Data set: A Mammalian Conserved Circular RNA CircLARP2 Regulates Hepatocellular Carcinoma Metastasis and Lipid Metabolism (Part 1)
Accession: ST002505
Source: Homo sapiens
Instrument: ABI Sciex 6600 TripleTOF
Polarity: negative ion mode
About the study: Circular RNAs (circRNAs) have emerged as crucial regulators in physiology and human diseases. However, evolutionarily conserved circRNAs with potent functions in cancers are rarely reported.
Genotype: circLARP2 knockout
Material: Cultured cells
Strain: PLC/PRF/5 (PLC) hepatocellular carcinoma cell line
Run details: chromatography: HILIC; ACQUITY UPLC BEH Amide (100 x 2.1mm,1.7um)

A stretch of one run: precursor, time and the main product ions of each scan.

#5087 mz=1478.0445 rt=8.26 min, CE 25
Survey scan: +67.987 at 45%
mz <- c(714.510, 688.490, 542.230, 340.810, 270.222, 253.219, 227.202, 108.986, 78.892)
intensity <- c(37, 32, 7, 7, 7, 100, 24, 6, 6)

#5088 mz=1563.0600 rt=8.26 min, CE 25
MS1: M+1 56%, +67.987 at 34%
mz <- c(857.510, 833.524, 708.781, 419.557, 417.243, 403.152, 281.251, 241.014, 152.996, 128.544, 78.958)
intensity <- c(17, 100, 17, 18, 28, 17, 25, 26, 28, 16, 19)

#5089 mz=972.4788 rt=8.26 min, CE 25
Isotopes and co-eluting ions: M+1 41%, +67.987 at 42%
mz <- c(384.027, 300.047, 284.038, 264.331, 242.944, 174.956, 146.961, 88.936, 88.051)
intensity <- c(6, 5, 5, 5, 7, 100, 10, 6, 5)

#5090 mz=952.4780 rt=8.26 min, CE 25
mz <- c(884.542, 580.300, 579.299, 418.248, 417.244, 304.238, 303.234, 297.039, 282.252, 281.250, 242.016, 241.013, 223.001, 152.995, 112.985, 78.958)
intensity <- c(100, 7, 3, 5, 8, 11, 15, 3, 9, 14, 3, 18, 4, 7, 7, 3)

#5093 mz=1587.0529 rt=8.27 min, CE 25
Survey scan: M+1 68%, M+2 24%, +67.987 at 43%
mz <- c(1453.502, 1374.886, 1005.965, 884.542, 883.539, 857.526, 579.299, 480.925, 417.244, 397.157, 380.617, 303.234, 301.874, 281.249, 259.020, 255.235, 241.013, 223.000, 218.963, 217.922, 152.995, 78.958)
intensity <- c(6, 7, 6, 7, 100, 35, 7, 6, 15, 6, 6, 41, 7, 29, 6, 14, 33, 13, 6, 7, 6, 12)

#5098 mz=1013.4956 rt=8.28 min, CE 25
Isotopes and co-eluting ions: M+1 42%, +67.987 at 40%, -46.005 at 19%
mz <- c(876.171, 703.244, 681.254, 657.243, 635.256, 417.013, 399.001, 371.009, 352.998, 342.976, 329.737, 324.968, 301.949, 254.960, 236.949, 180.922)
intensity <- c(5, 7, 24, 9, 15, 100, 38, 13, 6, 9, 5, 6, 8, 11, 18, 6)

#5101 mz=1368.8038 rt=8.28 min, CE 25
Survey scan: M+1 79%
mz <- c(1368.812, 1287.716, 814.286, 767.032, 432.058, 318.253, 301.897, 290.089, 276.806, 147.130, 117.958, 87.008, 77.089)
intensity <- c(43, 26, 22, 29, 23, 19, 36, 100, 21, 20, 21, 67, 21)

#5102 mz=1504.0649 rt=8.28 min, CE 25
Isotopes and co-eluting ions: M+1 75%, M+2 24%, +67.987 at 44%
mz <- c(714.510, 253.218, 220.777, 186.267, 146.669, 136.287, 102.511, 96.313, 85.553)
intensity <- c(51, 100, 4, 4, 4, 4, 4, 4, 4)

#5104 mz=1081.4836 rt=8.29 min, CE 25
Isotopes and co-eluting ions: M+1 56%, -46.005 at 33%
mz <- c(703.235, 627.017, 477.157, 417.015, 399.002, 392.953, 324.966, 301.906, 236.948, 222.783)
intensity <- c(27, 20, 18, 100, 26, 34, 66, 19, 28, 17)

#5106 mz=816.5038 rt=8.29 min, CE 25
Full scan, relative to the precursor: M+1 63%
mz <- c(806.612, 729.410, 460.101, 419.907, 332.208, 279.235, 254.958, 218.898, 112.985, 112.961, 103.045)
intensity <- c(4, 4, 4, 3, 3, 3, 5, 3, 100, 3, 4)

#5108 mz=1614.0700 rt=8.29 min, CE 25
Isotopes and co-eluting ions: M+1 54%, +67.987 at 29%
mz <- c(944.639, 885.522, 884.542, 883.540, 580.307, 579.297, 418.244, 417.246, 304.239, 303.233, 297.111, 297.039, 282.253, 281.250, 259.246, 241.013, 223.001, 152.996, 112.985, 96.969, 82.808, 78.958)
intensity <- c(4, 5, 100, 90, 5, 10, 5, 15, 11, 33, 4, 5, 9, 37, 4, 35, 5, 14, 12, 4, 4, 12)

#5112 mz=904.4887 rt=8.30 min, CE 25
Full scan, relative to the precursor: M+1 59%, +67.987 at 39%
mz <- c(858.599, 382.715, 301.947, 277.158, 179.057, 174.956, 167.860, 146.961, 89.023)
intensity <- c(14, 5, 13, 6, 7, 100, 5, 35, 7)

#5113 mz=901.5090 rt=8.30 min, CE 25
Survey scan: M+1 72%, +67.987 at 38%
mz <- c(833.523, 301.949, 281.249, 241.012, 227.187, 122.916)
intensity <- c(100, 19, 15, 13, 10, 8)

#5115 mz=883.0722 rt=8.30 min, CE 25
mz <- c(601.279, 597.305, 579.297, 439.226, 435.253, 417.242, 315.049, 303.234, 301.904, 297.040, 281.250, 259.243, 259.023, 241.012, 223.001, 152.995, 96.969, 94.132, 78.958)
intensity <- c(6, 8, 35, 5, 4, 45, 5, 100, 2, 13, 98, 8, 6, 81, 22, 27, 6, 2, 11)

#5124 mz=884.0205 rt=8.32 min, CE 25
mz <- c(601.284, 597.307, 580.298, 579.296, 439.228, 435.252, 418.247, 417.243, 315.052, 304.238, 303.234, 297.039, 282.253, 281.250, 259.243, 259.023, 242.015, 241.012, 223.002, 152.996, 96.969, 78.958)
intensity <- c(5, 6, 7, 28, 4, 3, 6, 39, 3, 15, 94, 13, 14, 100, 8, 7, 5, 98, 22, 35, 6, 19)

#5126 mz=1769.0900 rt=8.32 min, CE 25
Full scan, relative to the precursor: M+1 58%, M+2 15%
mz <- c(884.541, 883.538, 597.298, 580.301, 579.297, 417.242, 304.238, 303.234, 302.008, 301.877, 297.039, 282.253, 281.250, 245.128, 241.012, 228.399, 223.001, 217.936, 152.995, 129.908, 96.969, 78.958)
intensity <- c(99, 100, 4, 3, 11, 12, 8, 34, 3, 3, 4, 10, 34, 3, 40, 3, 9, 3, 13, 3, 4, 12)

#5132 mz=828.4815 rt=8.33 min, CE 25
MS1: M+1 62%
mz <- c(760.499, 634.785, 510.406, 450.267, 343.992, 327.235, 301.902, 283.244, 253.218, 196.038, 168.055)
intensity <- c(44, 7, 8, 11, 7, 100, 14, 35, 80, 10, 7)

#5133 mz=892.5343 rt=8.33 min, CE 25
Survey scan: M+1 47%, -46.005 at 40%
mz <- c(523.040, 508.821, 342.360, 303.016, 112.985)
intensity <- c(9, 10, 9, 9, 100)

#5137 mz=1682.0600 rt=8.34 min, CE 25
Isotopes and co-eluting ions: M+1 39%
mz <- c(884.541, 883.544, 733.263, 687.949, 579.304, 572.278, 421.196, 417.244, 389.661, 352.584, 303.235, 301.981, 281.250, 241.013, 229.950, 220.372, 152.996, 112.985, 109.311, 107.537, 93.552, 81.019)
intensity <- c(100, 93, 11, 11, 13, 11, 11, 14, 11, 12, 26, 10, 37, 35, 11, 11, 15, 16, 12, 10, 9, 10)

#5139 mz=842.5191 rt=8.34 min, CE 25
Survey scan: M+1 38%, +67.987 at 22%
mz <- c(253.217, 112.985)
intensity <- c(2, 100)

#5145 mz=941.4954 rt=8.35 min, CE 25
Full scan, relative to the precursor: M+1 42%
mz <- c(883.542, 807.859, 417.243, 303.234, 281.249, 241.011, 129.154)
intensity <- c(100, 10, 13, 21, 19, 16, 8)

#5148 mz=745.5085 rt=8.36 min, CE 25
mz <- c(745.503, 685.532, 281.250, 279.233, 255.233, 253.219, 168.043, 152.995, 78.958)
intensity <- c(5, 100, 7, 3, 4, 3, 21, 3, 6)

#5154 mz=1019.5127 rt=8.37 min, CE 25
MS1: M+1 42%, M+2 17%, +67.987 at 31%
mz <- c(883.727, 883.538, 734.248, 699.163, 687.060, 579.295, 417.245, 315.051, 303.234, 301.946, 297.039, 281.249, 241.013, 223.002, 152.996, 85.872, 78.958)
intensity <- c(6, 100, 4, 5, 4, 8, 13, 4, 21, 5, 6, 17, 22, 4, 8, 3, 4)

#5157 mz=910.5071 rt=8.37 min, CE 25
mz <- c(580.296, 579.297, 418.248, 417.244, 330.254, 329.249, 301.951, 282.252, 281.250, 242.016, 241.012, 223.002, 180.974, 152.996, 134.116, 112.985, 78.958)
intensity <- c(6, 7, 7, 8, 12, 13, 5, 13, 18, 5, 25, 6, 7, 8, 3, 100, 6)

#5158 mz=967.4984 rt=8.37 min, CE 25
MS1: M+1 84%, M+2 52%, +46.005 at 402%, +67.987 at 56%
mz <- c(883.531, 643.883, 631.500, 437.776, 417.013, 409.307, 399.001, 371.005, 236.947, 156.049, 94.107, 86.014, 76.048)
intensity <- c(36, 18, 15, 18, 100, 15, 27, 27, 25, 15, 13, 16, 14)

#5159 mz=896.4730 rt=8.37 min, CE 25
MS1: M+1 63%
mz <- c(760.499, 327.236, 300.813, 283.245, 253.218, 166.924, 114.963)
intensity <- c(95, 100, 35, 47, 93, 30, 33)

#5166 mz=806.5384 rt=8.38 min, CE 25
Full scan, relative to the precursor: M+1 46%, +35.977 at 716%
mz <- c(746.519, 719.473, 480.320, 436.282, 391.229, 327.234, 283.244, 255.234, 152.996, 102.956, 78.958)
intensity <- c(50, 43, 15, 19, 68, 100, 49, 95, 46, 23, 19)

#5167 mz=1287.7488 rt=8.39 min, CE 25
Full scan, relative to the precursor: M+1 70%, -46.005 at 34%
mz <- c(1241.738, 606.647, 301.953, 171.937, 113.024, 101.024)
intensity <- c(65, 56, 100, 47, 76, 51)

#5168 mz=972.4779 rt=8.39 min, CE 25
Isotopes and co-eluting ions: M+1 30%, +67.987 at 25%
mz <- c(608.179, 243.001, 242.943, 174.956, 146.961, 94.862, 80.053)
intensity <- c(5, 4, 9, 100, 10, 5, 4)

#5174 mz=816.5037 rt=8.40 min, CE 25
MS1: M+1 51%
mz <- c(295.984, 230.871, 112.985, 102.944)
intensity <- c(5, 5, 100, 5)

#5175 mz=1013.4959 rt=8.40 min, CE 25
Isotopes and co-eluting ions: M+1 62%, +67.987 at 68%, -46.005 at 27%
mz <- c(681.260, 670.269, 657.241, 635.248, 514.917, 417.014, 399.004, 371.009, 236.948)
intensity <- c(21, 13, 15, 12, 12, 100, 39, 16, 18)

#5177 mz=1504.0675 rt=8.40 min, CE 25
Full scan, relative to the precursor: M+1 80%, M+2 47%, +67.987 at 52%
mz <- c(714.510, 537.320, 279.265, 279.236, 253.218, 227.203, 221.327, 200.516, 199.785, 164.276, 85.623)
intensity <- c(83, 7, 7, 29, 100, 9, 5, 7, 7, 7, 6)

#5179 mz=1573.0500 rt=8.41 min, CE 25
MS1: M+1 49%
mz <- c(1444.208, 1163.431, 786.773, 629.600, 392.669, 389.875, 331.701, 301.907, 186.297, 175.155, 170.773, 117.917, 112.985)
intensity <- c(17, 19, 15, 16, 14, 13, 14, 28, 14, 14, 13, 15, 100)

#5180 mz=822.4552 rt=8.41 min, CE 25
mz <- c(754.470, 518.255, 330.254, 329.249, 282.254, 281.251, 255.233, 253.218, 174.013, 163.211, 152.996)
intensity <- c(82, 21, 23, 22, 57, 100, 26, 20, 12, 15, 36)

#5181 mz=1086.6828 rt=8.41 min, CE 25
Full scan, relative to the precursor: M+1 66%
mz <- c(1040.679, 991.204, 475.926, 428.280, 308.962, 175.914)
intensity <- c(92, 100, 78, 98, 70, 77)

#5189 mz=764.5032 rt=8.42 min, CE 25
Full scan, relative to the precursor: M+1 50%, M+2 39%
mz <- c(714.512, 704.545, 478.297, 329.247, 303.234, 281.251, 279.234, 277.219, 275.203, 259.244, 254.223, 253.218, 227.203, 224.071, 176.029, 168.043)
intensity <- c(15, 3, 9, 3, 90, 3, 13, 3, 3, 5, 2, 100, 8, 4, 2, 6)

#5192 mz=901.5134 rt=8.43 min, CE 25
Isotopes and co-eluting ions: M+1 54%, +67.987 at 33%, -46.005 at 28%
mz <- c(833.520, 831.160, 777.961, 509.588, 467.547, 415.091, 303.234, 281.249, 279.234, 241.012, 112.985, 102.956)
intensity <- c(100, 11, 9, 8, 9, 10, 16, 12, 9, 24, 9, 21)

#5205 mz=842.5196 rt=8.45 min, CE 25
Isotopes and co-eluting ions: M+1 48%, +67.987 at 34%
mz <- c(253.218, 112.985)
intensity <- c(3, 100)

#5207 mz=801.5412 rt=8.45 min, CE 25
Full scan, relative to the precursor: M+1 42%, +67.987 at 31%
mz <- c(741.525, 673.534, 301.949, 280.238, 279.234, 254.221, 253.218, 112.985)
intensity <- c(8, 9, 3, 6, 7, 5, 9, 100)

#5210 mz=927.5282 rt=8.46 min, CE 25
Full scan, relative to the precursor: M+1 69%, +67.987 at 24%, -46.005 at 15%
mz <- c(859.536, 775.688, 636.067, 579.296, 417.243, 406.651, 301.951, 297.867, 281.249, 279.234, 241.013, 212.136, 171.006, 152.995, 102.956, 100.970, 90.963, 84.038, 78.958)
intensity <- c(100, 5, 6, 8, 11, 5, 8, 4, 18, 18, 19, 4, 9, 8, 10, 4, 5, 5, 7)

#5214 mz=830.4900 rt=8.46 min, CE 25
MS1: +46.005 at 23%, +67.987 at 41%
mz <- c(830.498, 743.468, 666.612, 544.267, 518.252, 443.534, 417.243, 391.225, 328.282, 303.235, 281.250, 260.111, 255.235, 152.996, 126.907, 122.976, 112.986, 106.026)
intensity <- c(100, 16, 13, 21, 16, 13, 14, 23, 15, 14, 42, 12, 41, 51, 15, 12, 28, 14)

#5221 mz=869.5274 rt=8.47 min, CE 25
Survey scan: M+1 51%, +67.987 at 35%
mz <- c(869.536, 673.538, 387.784, 301.902, 180.974, 112.985)
intensity <- c(3, 11, 2, 3, 10, 100)

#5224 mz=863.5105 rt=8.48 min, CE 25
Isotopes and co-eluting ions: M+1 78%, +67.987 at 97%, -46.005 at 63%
mz <- c(683.876, 534.945, 391.808, 174.956, 146.961, 118.966, 117.916)
intensity <- c(3, 3, 2, 100, 23, 3, 2)

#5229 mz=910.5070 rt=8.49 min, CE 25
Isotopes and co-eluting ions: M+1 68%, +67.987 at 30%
mz <- c(649.512, 579.293, 307.264, 303.231, 281.249, 241.012, 180.974, 152.996, 143.948, 124.945, 112.985)
intensity <- c(4, 4, 7, 5, 5, 12, 10, 5, 4, 4, 100)

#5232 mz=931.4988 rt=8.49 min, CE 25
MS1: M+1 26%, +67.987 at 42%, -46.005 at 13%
mz <- c(662.522, 277.256, 242.944, 174.956, 163.140, 146.961)
intensity <- c(3, 3, 11, 100, 3, 9)

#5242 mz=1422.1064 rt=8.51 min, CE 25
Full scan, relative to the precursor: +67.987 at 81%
mz <- c(674.532, 673.531, 255.234, 168.043, 78.958)
intensity <- c(2, 100, 3, 7, 4)

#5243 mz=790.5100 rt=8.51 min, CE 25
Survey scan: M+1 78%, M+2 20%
mz <- c(740.526, 703.473, 485.581, 393.243, 377.010, 375.232, 329.252, 327.241, 279.234, 253.218, 239.238, 163.058, 139.048, 125.012, 78.958)
intensity <- c(4, 26, 3, 25, 3, 100, 22, 3, 15, 21, 9, 3, 3, 3, 13)

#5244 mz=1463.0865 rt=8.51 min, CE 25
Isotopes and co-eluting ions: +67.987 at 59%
mz <- c(1332.640, 1082.431, 1038.252, 874.212, 733.558, 714.510, 673.532, 301.070, 253.219, 168.043, 78.958)
intensity <- c(3, 2, 3, 2, 3, 6, 100, 2, 12, 6, 4)

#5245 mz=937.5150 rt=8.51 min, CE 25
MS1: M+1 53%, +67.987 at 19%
mz <- c(806.202, 288.340, 248.959, 241.101, 198.254, 197.110, 180.973, 112.985, 110.089)
intensity <- c(4, 4, 9, 3, 4, 3, 9, 100, 4)

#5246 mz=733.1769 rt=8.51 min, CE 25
mz <- c(673.532, 168.043, 78.958)
intensity <- c(100, 19, 5)

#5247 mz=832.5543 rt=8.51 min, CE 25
mz <- c(772.537, 745.484, 463.227, 462.301, 435.254, 417.243, 413.479, 327.235, 301.945, 283.244, 281.250, 279.235, 241.012, 217.917, 152.996, 102.956, 78.958)
intensity <- c(17, 32, 6, 8, 17, 43, 6, 41, 5, 16, 100, 7, 14, 7, 48, 15, 16)

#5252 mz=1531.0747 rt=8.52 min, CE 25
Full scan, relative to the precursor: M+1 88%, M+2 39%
mz <- c(1373.244, 1100.696, 780.318, 694.307, 673.532, 461.783, 301.908, 294.899, 279.535, 279.233, 253.218, 199.644, 117.414, 112.985, 111.222, 92.061, 91.154, 83.841, 78.281)
intensity <- c(10, 10, 10, 11, 45, 10, 18, 9, 8, 17, 28, 9, 9, 100, 10, 8, 7, 8, 9)

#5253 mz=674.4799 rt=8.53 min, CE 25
mz <- c(169.047, 168.043, 122.985, 78.958)
intensity <- c(12, 100, 6, 36)

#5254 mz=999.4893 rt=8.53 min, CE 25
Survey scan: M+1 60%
mz <- c(242.945, 180.461, 174.956, 159.695, 146.960, 84.127)
intensity <- c(47, 9, 100, 7, 10, 7)

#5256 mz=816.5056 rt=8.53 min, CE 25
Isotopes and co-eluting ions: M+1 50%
mz <- c(401.248, 382.235, 293.213, 277.003, 180.131, 132.008, 131.059, 112.985)
intensity <- c(24, 18, 17, 16, 18, 14, 14, 100)

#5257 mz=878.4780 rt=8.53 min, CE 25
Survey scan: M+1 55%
mz <- c(818.578, 772.456, 548.235, 490.336, 345.245, 301.907, 281.250, 267.969, 199.133, 183.091, 171.104, 169.841, 140.098)
intensity <- c(20, 25, 24, 25, 27, 30, 100, 58, 18, 15, 23, 16, 13)

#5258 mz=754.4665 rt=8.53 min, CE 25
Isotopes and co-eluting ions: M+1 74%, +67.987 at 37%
mz <- c(754.465, 518.254, 391.227, 255.235, 253.218, 152.996, 143.812)
intensity <- c(100, 38, 25, 36, 90, 37, 10)

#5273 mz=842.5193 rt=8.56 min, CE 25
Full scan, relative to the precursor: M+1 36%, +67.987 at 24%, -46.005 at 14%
mz <- c(241.204, 128.375, 112.985)
intensity <- c(3, 3, 100)

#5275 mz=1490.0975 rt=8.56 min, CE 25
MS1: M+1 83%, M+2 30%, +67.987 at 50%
mz <- c(1377.135, 771.800, 674.536, 673.531, 630.378, 253.221, 185.173, 168.042, 112.985, 78.958)
intensity <- c(7, 6, 68, 100, 7, 10, 6, 9, 73, 10)

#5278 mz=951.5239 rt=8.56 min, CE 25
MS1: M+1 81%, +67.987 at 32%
mz <- c(883.537, 419.258, 350.174, 334.965, 303.236, 301.219, 296.860, 283.265, 281.250, 241.013, 223.001)
intensity <- c(100, 10, 6, 8, 7, 9, 7, 12, 11, 21, 9)

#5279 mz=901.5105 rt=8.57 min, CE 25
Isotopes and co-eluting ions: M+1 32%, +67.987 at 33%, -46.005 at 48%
mz <- c(833.520, 754.848, 391.225, 327.235, 306.254, 305.250, 279.234, 255.235, 241.014, 177.171, 112.985)
intensity <- c(100, 12, 16, 15, 21, 25, 25, 31, 15, 12, 18)

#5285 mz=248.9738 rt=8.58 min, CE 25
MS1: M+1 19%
mz <- c(248.974, 236.069, 180.916, 112.985)
intensity <- c(100, 1, 1, 15)

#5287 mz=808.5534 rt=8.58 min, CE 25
mz <- c(748.529, 721.485, 439.227, 438.299, 435.254, 417.242, 409.240, 391.228, 367.214, 342.701, 329.250, 327.235, 303.235, 283.244, 281.250, 255.234, 253.217, 152.995, 78.958)
intensity <- c(17, 49, 7, 9, 26, 46, 5, 13, 3, 3, 10, 24, 27, 11, 100, 26, 5, 61, 25)
